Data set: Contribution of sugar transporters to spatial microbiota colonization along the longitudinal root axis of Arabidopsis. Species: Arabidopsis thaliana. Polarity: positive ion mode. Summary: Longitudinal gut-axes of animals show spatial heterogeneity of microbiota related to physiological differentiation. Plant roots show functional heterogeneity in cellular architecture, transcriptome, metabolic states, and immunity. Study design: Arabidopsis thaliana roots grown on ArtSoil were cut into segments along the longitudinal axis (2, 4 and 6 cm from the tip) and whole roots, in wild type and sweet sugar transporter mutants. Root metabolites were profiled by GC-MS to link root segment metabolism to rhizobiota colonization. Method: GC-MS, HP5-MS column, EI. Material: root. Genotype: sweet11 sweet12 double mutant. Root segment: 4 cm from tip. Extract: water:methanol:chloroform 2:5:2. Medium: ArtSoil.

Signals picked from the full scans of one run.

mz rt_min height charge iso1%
254.1 14.11 1.9e3 - -
208.0 14.11 1.9e3 - -
110.0 14.11 1.9e3 - -
102.0 14.11 1.5e3 - -
231.0 14.11 1.6e3 - -
305.1 14.12 2.1e3 1 30
333.1 14.12 5.0e3 1 31
292.1 14.12 4.7e3 - -
219.1 14.12 2.5e3 - -
293.0 14.12 1.6e3 - -
143.0 14.16 1.7e3 - -
71.1 14.18 2.3e3 - -
85.1 14.18 2.0e3 - -
99.0 14.18 1.5e3 - -
173.0 14.19 1.6e3 - -
174.1 14.20 5.6e3 - -
316.1 14.20 2.1e3 1 30
175.0 14.20 1.3e3 - -
200.0 14.20 1.4e3 - -
70.0 14.21 1.7e3 - -
379.1 14.26 1.4e3 - -
226.0 14.28 1.6e3 - -
258.1 14.28 2.8e3 - -
150.0 14.28 1.8e3 - -
144.0 14.28 1.6e3 - -
261.0 14.28 1.4e3 - -
192.0 14.28 1.3e3 - -
170.9 14.28 1.3e3 - -
117.0 14.28 1.0e4 1 17
89.0 14.28 9.9e3 1 12
189.0 14.28 5.8e3 - -
204.1 14.28 5.0e3 - -
116.0 14.28 4.7e3 - -
172.1 14.28 4.6e3 - -
72.0 14.28 4.3e3 - -
205.1 14.28 3.9e3 - -
288.1 14.28 3.0e3 - -
244.0 14.28 3.0e3 - -
188.0 14.28 2.9e3 - -
230.1 14.28 2.9e3 - -
214.0 14.28 2.8e3 - -
190.1 14.28 2.2e3 - -
135.0 14.28 2.2e3 - -
113.0 14.28 2.1e3 - -
102.0 14.28 2.0e3 - -
184.0 14.28 2.0e3 - -
272.0 14.28 1.8e3 - -
256.0 14.28 1.5e3 - -
84.0 14.28 1.5e3 - -
86.0 14.28 1.5e3 - -
378.0 14.28 1.4e3 - -
177.0 14.28 1.4e3 - -
169.0 14.28 1.3e3 - -
103.0 14.29 8.8e3 - -
143.0 14.29 7.9e3 - -
247.1 14.29 6.4e3 1 29
101.0 14.29 6.1e3 - -
176.0 14.29 4.5e3 - -
156.0 14.29 3.7e3 - -
163.0 14.29 2.6e3 - -
332.0 14.29 2.3e3 - -
200.0 14.29 2.2e3 - -
216.0 14.29 2.1e3 - -
99.0 14.29 2.1e3 - -
406.1 14.29 2.0e3 1 38
215.1 14.29 2.0e3 - -
145.0 14.29 1.9e3 - -
422.1 14.29 1.8e3 1 31
83.0 14.29 1.8e3 - -
60.9 14.29 1.7e3 - -
259.0 14.29 1.7e3 - -
347.1 14.29 1.7e3 - -
234.0 14.29 1.6e3 - -
304.0 14.29 1.6e3 - -
155.0 14.29 1.4e3 - -
289.0 14.29 1.3e3 - -
191.0 14.29 4.5e3 - -
218.1 14.29 3.8e3 - -
264.1 14.29 3.7e3 - -
257.0 14.29 3.2e3 - -
115.0 14.29 2.4e3 - -
203.0 14.29 2.1e3 - -
228.0 14.29 2.0e3 - -
127.9 14.29 1.9e3 - -
229.0 14.29 1.8e3 - -
104.0 14.29 1.4e3 - -
217.1 14.29 9.1e3 - -
186.0 14.29 1.9e3 - -
211.0 14.32 3.9e3 1 22
227.0 14.32 1.8e3 - -
275.0 14.32 1.7e3 - -
335.1 14.35 3.4e3 1 37
192.0 14.36 1.6e3 - -
279.1 14.36 3.0e3 1 29
249.1 14.37 1.6e3 - -
159.0 14.38 1.6e3 - -
221.1 14.39 9.9e3 - -
295.1 14.39 4.2e3 1 31
222.0 14.39 3.0e3 - -
175.0 14.39 2.1e3 - -
